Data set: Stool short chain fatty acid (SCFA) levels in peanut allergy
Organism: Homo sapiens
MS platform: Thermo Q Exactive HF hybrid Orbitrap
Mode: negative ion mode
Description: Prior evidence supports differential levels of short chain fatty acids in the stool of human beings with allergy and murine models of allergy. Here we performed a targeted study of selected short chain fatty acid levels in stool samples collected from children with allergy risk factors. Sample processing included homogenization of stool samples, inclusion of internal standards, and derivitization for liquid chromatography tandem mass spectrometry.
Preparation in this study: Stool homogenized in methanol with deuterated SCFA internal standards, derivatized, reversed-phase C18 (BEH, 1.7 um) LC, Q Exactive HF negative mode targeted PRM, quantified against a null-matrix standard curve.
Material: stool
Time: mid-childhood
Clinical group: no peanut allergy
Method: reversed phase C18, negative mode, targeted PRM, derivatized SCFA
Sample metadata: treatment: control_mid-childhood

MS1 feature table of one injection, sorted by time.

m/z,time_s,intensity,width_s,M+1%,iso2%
181.0158,650,9.2e3,7,-,-
188.0348,650,7.5e3,5,-,-
266.9480,650,1.3e4,3,-,-
221.9500,650,6.5e3,3,-,-
209.8335,650,5.6e3,36,-,-
237.0647,650,6.4e3,3,-,-
187.1335,651,1.6e4,4,-,-
237.9448,651,6.6e3,4,-,-
339.9115,651,9.3e3,3,-,-
349.0618,651,5.2e3,3,-,-
247.9626,651,5.1e3,5,-,-
351.1243,652,7.3e3,2,-,-
255.8223,652,5.1e3,11,-,-
356.2296,652,2.2e4,3,26,-
464.2772,652,1.4e4,3,-,-
196.9465,652,6.8e3,8,-,-
422.1842,652,2.9e4,3,26,-
314.1109,652,1.3e4,3,-,-
341.1299,652,1.9e4,3,-,-
236.1040,653,9.5e3,4,-,-
174.9145,653,2.0e4,9,-,-
235.8618,653,1.3e4,9,-,-
320.8714,653,5.6e3,2,-,-
481.0428,654,7.6e3,3,-,-
339.9108,654,6.7e3,4,-,-
275.1154,654,1.1e4,3,-,-
321.1208,654,9.7e3,2,-,-
344.9794,654,5.1e3,3,-,-
256.9373,655,5.8e3,5,-,-
265.1425,655,2.3e4,3,-,-
339.9107,655,7.6e3,5,-,-
294.0736,655,2.3e4,3,-,-
333.1301,655,6.2e3,3,-,-
181.0167,656,6.2e3,2,-,-
436.1382,656,1.4e4,3,-,-
333.1369,656,1.1e4,3,-,-
383.0751,657,1.9e4,3,-,-
361.0638,657,9.0e3,3,-,-
336.0560,657,5.4e3,3,-,-
315.0582,657,5.5e3,2,-,-
437.2914,658,2.2e4,3,28,-
459.2736,658,6.5e3,2,-,-
297.0475,658,6.5e3,3,-,-
330.1773,658,7.9e3,3,-,-
284.1718,658,7.7e3,3,-,-
